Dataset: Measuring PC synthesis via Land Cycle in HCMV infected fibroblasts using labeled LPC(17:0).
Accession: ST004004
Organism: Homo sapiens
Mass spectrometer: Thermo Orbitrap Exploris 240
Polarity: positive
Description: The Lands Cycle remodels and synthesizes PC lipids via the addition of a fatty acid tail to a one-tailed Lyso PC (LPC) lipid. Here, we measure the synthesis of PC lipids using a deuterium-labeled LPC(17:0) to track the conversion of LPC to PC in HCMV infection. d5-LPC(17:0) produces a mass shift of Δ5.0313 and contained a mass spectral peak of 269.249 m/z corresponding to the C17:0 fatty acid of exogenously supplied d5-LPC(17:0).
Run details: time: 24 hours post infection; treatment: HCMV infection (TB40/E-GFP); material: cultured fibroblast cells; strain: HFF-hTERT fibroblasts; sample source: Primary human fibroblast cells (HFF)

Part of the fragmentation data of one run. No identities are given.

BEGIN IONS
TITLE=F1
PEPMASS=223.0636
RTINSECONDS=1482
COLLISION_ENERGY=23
85.0293 19
131.0297 19
150.1822 16
152.9484 19
188.0829 22
201.0692 19
223.0640 100
END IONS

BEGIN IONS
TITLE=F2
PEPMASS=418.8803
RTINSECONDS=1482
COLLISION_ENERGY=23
187.0942 56
223.7589 63
228.9560 55
228.9695 100
339.2979 68
380.8492 65
393.4254 65
END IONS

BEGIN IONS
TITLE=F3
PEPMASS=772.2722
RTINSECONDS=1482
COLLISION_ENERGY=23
88.0917 17
91.0575 18
107.9667 27
153.8986 18
190.0018 21
195.0317 20
202.0894 32
203.1614 17
224.0310 18
228.9658 100
382.1612 19
615.8888 20
674.0607 19
737.8657 26
END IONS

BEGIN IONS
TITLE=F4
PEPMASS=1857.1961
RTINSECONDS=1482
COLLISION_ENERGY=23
605.9279 67
1587.2556 100
END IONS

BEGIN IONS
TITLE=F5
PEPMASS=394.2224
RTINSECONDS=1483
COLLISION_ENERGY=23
107.9921 100
111.2664 81
128.6696 73
152.0827 76
200.5518 85
238.7918 79
END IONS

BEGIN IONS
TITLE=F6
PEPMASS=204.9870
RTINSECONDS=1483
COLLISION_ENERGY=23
51.9286 9
88.9784 20
158.8432 9
204.9869 100
END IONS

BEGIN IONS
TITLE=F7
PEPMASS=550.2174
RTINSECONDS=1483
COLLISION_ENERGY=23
61.9345 73
105.9275 79
118.9146 69
187.7974 100
296.9256 81
340.3630 73
463.1373 89
497.5109 71
544.8724 73
END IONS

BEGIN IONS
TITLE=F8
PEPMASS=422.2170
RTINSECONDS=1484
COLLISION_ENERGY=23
76.0951 88
127.8322 100
132.1552 93
148.9590 88
216.0130 86
257.7262 97
END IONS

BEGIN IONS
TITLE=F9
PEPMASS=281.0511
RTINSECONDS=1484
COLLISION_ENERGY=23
81.1174 49
147.1904 53
148.0841 46
281.0517 100
END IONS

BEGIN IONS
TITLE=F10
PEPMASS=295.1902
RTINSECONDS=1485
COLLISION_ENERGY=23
153.8227 42
228.9596 100
228.9744 90
END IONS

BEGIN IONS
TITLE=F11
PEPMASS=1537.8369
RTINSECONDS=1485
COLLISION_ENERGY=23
180.8972 53
202.0895 100
237.0875 52
496.9711 46
498.3651 55
1300.7531 56
END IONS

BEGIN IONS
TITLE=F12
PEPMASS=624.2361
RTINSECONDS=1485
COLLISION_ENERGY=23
78.9440 91
384.0224 100
528.1656 97
556.1232 90
END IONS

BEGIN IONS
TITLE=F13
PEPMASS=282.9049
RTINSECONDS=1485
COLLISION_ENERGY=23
71.8938 100
134.0543 92
274.0299 80
END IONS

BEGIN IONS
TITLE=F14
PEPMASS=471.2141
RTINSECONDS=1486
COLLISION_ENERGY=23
63.9987 21
126.8706 17
202.0894 34
233.9778 17
255.2701 18
258.7903 17
268.1309 18
291.3094 17
398.7523 20
471.2142 100
END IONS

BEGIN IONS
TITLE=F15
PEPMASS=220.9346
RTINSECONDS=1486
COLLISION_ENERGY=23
50.0478 12
57.0700 13
59.0110 13
90.9767 100
122.9489 13
145.1891 15
202.0894 25
215.2316 15
END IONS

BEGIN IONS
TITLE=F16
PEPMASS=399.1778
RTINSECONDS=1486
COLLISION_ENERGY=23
54.0486 2
54.3950 2
58.2833 2
64.1012 2
122.3026 2
228.9670 3
269.5881 2
399.1774 100
END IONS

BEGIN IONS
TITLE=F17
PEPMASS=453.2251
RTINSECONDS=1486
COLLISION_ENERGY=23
55.9950 23
80.8810 25
232.2302 28
278.7500 24
420.2801 29
438.9875 26
453.2255 100
END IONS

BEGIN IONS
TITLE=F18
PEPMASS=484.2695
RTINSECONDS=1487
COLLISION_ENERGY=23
63.0860 36
80.9874 41
95.1034 37
276.2627 38
339.7390 39
353.9421 47
364.8584 37
374.6923 37
469.8221 34
484.2737 100
END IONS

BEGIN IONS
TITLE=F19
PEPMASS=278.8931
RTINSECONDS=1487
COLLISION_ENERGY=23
62.0777 100
165.9068 87
228.2754 97
247.8873 91
END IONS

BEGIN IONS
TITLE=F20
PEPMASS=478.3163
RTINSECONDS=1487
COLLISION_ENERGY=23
138.8882 97
174.1295 95
229.0493 92
242.2921 95
374.0934 100
436.2577 94
END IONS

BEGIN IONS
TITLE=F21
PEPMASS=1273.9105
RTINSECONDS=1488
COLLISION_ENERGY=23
154.8157 62
202.0894 100
393.8239 62
491.5306 67
940.4044 65
991.5470 81
1132.0641 62
1177.5801 68
END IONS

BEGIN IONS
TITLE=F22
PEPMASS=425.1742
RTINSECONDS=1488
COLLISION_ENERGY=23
50.9395 29
73.9117 26
202.0895 44
277.8745 26
331.7138 25
389.0807 26
425.1744 100
END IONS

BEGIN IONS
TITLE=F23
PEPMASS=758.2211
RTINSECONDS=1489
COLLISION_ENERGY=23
80.9479 9
149.0452 9
221.0853 12
225.0431 10
239.0954 19
281.0510 34
295.1036 8
299.0618 100
341.0185 10
355.0696 37
359.0284 37
415.0364 40
429.0885 64
503.1078 53
END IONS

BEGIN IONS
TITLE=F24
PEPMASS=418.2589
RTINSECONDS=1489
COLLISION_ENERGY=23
78.9131 87
85.9562 84
88.9782 87
395.9672 100
END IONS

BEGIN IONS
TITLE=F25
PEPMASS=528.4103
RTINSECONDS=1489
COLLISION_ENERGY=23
150.9676 44
202.0895 100
205.9903 45
426.2039 54
END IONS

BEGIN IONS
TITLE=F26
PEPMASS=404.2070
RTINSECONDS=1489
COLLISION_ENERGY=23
50.9965 100
57.0596 81
93.1263 77
93.8732 87
118.8670 65
194.1026 85
287.0259 99
END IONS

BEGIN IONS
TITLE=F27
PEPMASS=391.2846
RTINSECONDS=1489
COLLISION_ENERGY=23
61.0759 84
76.0058 98
114.0434 100
371.1953 96
END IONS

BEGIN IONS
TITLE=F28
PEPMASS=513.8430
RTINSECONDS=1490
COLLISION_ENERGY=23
60.1742 74
63.6837 79
68.8686 83
74.0856 91
75.1383 70
90.8737 100
97.6756 75
97.7097 77
154.2982 77
157.4372 96
208.6153 88
387.4646 88
END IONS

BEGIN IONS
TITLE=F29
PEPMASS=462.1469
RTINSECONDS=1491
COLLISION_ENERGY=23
94.8709 19
124.1510 16
184.1522 17
202.0777 100
END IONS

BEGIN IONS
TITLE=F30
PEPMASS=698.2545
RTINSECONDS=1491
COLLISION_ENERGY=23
74.0775 18
110.8470 17
202.0775 100
411.3736 18
610.0654 23
652.1425 23
END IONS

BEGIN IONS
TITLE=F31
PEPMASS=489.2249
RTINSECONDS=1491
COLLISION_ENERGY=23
134.8568 6
202.0779 30
203.0811 6
489.2253 100
END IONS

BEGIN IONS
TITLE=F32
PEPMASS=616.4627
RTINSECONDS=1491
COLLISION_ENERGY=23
66.0686 23
89.0599 27
202.0782 100
261.1476 23
321.2663 28
331.0934 24
END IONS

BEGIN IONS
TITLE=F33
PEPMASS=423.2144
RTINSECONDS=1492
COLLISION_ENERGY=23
165.1315 6
202.0779 35
228.9604 15
245.0945 5
423.2142 100
END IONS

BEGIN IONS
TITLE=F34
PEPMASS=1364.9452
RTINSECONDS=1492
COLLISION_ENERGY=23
202.0780 100
203.0823 14
213.0589 14
216.8824 14
228.2529 16
498.8971 17
743.0024 18
797.7296 16
END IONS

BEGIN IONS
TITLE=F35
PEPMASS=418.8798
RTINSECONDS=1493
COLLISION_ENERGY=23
59.7132 14
66.6332 13
66.7267 13
85.5329 13
120.4808 13
157.2642 13
190.7439 14
202.0779 100
205.9951 13
356.9054 14
END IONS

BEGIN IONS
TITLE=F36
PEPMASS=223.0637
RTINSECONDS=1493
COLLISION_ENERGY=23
189.0534 13
202.0781 100
223.0638 54
END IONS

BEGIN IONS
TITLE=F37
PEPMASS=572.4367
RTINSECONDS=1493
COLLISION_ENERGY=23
202.0780 100
220.0616 19
228.9644 23
413.4865 17
516.7952 18
555.4122 22
END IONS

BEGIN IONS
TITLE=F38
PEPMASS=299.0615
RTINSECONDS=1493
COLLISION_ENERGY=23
66.0390 12
88.0776 14
109.0908 13
169.1788 14
202.0781 100
225.1274 22
END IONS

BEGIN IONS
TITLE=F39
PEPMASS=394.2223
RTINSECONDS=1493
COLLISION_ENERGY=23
62.9109 93
239.0510 84
249.0719 94
279.8276 97
334.3216 95
372.9525 100
END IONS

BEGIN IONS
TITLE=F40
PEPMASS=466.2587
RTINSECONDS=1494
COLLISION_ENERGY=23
60.9326 72
63.0085 92
74.9953 86
75.9721 80
129.9789 83
168.1231 100
173.8190 83
178.9055 76
END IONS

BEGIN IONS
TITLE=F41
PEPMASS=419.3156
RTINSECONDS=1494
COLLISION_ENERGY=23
50.1937 83
53.6588 93
55.1046 88
56.3765 90
62.8854 93
70.9046 100
71.6765 99
74.1736 99
74.5829 97
359.3567 94
END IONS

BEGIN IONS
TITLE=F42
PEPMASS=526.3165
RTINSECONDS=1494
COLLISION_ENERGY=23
74.6507 86
127.0642 88
131.9205 88
157.3800 76
202.1426 92
221.6770 95
251.3314 78
256.4534 77
277.3918 100
END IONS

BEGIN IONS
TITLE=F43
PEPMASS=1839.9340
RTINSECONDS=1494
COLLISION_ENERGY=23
161.4321 63
170.3920 74
172.1370 63
183.5488 74
212.1338 71
228.9652 80
253.0883 81
321.3299 67
323.9738 81
580.2419 66
655.7333 73
1726.9736 83
1782.1342 100
1834.3319 75
END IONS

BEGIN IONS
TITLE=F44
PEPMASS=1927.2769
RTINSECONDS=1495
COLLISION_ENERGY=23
234.4484 85
257.2641 80
484.3575 86
515.1397 86
825.8327 87
903.3834 100
END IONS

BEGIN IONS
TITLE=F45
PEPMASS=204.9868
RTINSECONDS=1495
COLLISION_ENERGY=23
88.9782 21
204.9872 100
END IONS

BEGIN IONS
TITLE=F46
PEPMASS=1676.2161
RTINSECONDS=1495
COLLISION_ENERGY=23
225.5618 98
248.7439 100
282.9167 84
429.2151 100
579.5195 82
651.8082 89
759.3167 84
1283.2994 92
END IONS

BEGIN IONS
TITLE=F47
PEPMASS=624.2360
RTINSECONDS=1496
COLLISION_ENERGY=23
80.9480 24
144.9123 21
161.1095 27
203.0850 100
346.3672 24
END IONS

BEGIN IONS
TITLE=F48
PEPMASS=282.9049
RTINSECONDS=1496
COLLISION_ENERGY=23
68.0076 38
107.8971 36
137.0203 33
138.9108 33
228.9653 100
264.1571 35
END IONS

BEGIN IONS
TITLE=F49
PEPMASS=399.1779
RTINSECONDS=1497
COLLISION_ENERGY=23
82.9797 2
93.9162 2
103.8843 3
107.0454 2
187.1591 2
228.9630 3
270.1815 2
399.1779 100
END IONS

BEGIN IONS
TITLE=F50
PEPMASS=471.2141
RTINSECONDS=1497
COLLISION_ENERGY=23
52.0005 19
62.0273 13
69.9476 16
82.8924 13
228.9666 79
471.2144 100
END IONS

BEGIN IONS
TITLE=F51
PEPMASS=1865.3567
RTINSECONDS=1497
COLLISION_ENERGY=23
195.1111 74
307.9581 87
334.7819 92
353.4880 80
380.6046 100
425.6330 97
645.8342 90
END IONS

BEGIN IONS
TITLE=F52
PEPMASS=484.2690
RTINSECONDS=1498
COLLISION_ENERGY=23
63.0890 29
68.0008 25
102.9065 28
102.9364 36
228.9587 87
228.9744 48
484.2751 100
END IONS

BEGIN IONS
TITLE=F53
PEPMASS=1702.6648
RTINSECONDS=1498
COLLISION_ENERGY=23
178.7575 24
187.2355 28
202.0893 49
228.4004 26
228.9641 100
229.4975 23
257.6256 24
1093.7356 26
1133.6975 28
1336.8284 27
END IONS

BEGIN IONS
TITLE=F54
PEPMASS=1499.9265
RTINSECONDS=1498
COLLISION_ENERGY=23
364.1607 81
371.2206 81
568.8753 92
624.3597 100
843.8452 84
END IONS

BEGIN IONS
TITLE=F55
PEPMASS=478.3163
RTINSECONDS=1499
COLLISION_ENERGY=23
65.9266 54
77.0784 52
82.9767 51
139.1615 49
184.0564 51
198.9227 54
202.0895 100
318.0069 55
383.7965 49
402.7937 49
456.0877 46
END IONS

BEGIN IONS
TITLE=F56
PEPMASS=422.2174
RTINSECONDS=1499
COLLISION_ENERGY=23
55.7790 75
62.1027 71
90.6785 94
91.3202 90
99.6740 88
178.2259 83
235.4642 78
264.6456 100
END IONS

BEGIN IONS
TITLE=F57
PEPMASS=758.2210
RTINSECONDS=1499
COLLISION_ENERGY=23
80.9477 8
149.0448 12
221.0851 22
239.0948 17
281.0504 44
295.1050 8
299.0617 100
341.0179 12
355.0699 52
359.0282 39
415.0367 41
429.0888 67
503.1072 54
758.2225 8
END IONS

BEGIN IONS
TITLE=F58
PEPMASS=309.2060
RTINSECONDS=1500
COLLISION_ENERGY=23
87.8709 100
228.9582 86
228.9707 85
239.0356 78
298.2925 76
298.9182 81
END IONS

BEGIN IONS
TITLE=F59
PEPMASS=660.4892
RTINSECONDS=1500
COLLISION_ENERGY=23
70.0565 80
133.0859 100
147.1901 88
411.2594 95
END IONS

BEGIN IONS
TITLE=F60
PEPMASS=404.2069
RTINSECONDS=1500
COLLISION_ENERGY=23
74.9279 83
110.0330 95
119.0058 79
186.8197 100
359.3777 82
END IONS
